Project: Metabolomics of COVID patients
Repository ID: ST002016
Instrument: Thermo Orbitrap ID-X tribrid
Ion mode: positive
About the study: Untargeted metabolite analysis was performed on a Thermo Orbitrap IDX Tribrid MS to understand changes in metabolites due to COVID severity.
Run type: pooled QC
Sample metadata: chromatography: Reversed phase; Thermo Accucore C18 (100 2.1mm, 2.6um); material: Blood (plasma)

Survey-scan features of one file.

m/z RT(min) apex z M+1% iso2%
102.055 14.57 1.2e6 1 4 -
149.003 14.57 1.1e6 - - -
87.972 14.57 7.4e5 - - -
119.082 14.57 6.1e5 - - -
163.988 14.57 6.0e5 - - -
117.982 14.57 5.9e5 - - -
159.076 14.57 4.7e5 - - -
219.000 14.57 4.6e5 - - -
153.070 14.57 3.9e5 - - -
88.953 14.57 2.9e5 - - -
97.004 14.57 2.8e5 - - -
219.028 14.57 2.5e5 - - -
239.006 14.57 1.6e5 - - -
113.019 14.58 1.9e6 - - -
132.958 14.58 1.7e6 - - -
95.009 14.58 1.6e6 - - -
163.977 14.58 1.5e6 - - -
121.008 14.58 9.0e5 - - -
205.082 14.58 8.5e5 1 7 -
135.023 14.58 8.0e5 - - -
149.972 14.58 5.2e5 - - -
118.944 14.58 4.3e5 - - -
153.034 14.58 2.9e5 - - -
201.017 14.58 2.7e5 - - -
442.006 14.59 2.7e5 - - -
205.012 14.59 2.2e5 - - -
422.000 14.59 1.7e5 - - -
84.045 14.61 1.1e6 - - -
262.025 14.61 1.0e6 - - -
187.001 14.61 3.1e5 - - -
309.986 14.61 2.7e5 - - -
382.005 14.61 2.7e5 - - -
229.999 14.61 2.6e5 - - -
454.026 14.61 2.1e5 - - -
288.004 14.62 1.9e6 1 8 -
244.014 14.62 7.4e5 - - -
342.015 14.62 5.9e5 1 6 -
93.013 14.62 5.5e5 - - -
440.011 14.62 4.7e5 - - -
149.997 14.62 3.2e5 - - -
472.037 14.62 1.9e5 - - -
383.965 14.62 1.6e5 - - -
88.969 14.63 8.7e5 - - -
317.056 14.65 1.2e6 1 11 -
136.990 14.65 2.5e5 - - -
119.987 14.65 2.5e5 - - -
134.045 14.65 2.4e5 - - -
462.973 14.66 3.3e5 - - -
276.004 14.66 2.7e5 - - -
116.984 14.66 2.5e5 - - -
164.977 14.66 1.5e5 - - -
88.969 14.67 8.6e5 - - -
117.971 14.67 3.4e5 - - -
479.961 14.67 1.8e5 - - -
127.039 14.68 5.0e5 1 10 -
161.981 14.68 4.2e5 - - -
173.029 14.68 2.4e5 - - -
181.987 14.68 2.2e5 - - -
104.964 14.69 1.5e6 - - -
86.953 14.69 4.1e5 - - -
447.011 14.69 2.7e5 - - -
133.966 14.70 4.4e5 - - -
103.956 14.70 2.3e5 - - -
102.948 14.70 2.1e5 - - -
140.953 14.70 1.7e5 - - -
350.021 14.73 2.8e5 - - -
219.004 14.73 1.9e5 - - -
351.013 14.76 1.0e6 1 10 17
100.076 14.77 4.7e5 - - -
79.021 14.80 4.3e5 - - -
118.979 14.81 1.0e6 - - -
372.023 14.81 2.0e5 - - -
98.984 14.82 3.5e5 - - -
145.050 14.83 6.8e5 - - -
84.045 14.84 7.8e5 - - -
118.979 14.84 7.1e5 - - -
79.021 14.84 4.8e5 - - -
84.045 14.86 7.5e5 - - -
88.076 14.86 3.1e5 - - -
79.021 14.87 5.1e5 - - -
74.097 14.87 2.6e5 - - -
163.977 14.89 2.0e6 - - -
372.023 14.91 1.8e5 - - -
84.045 14.94 7.7e5 - - -
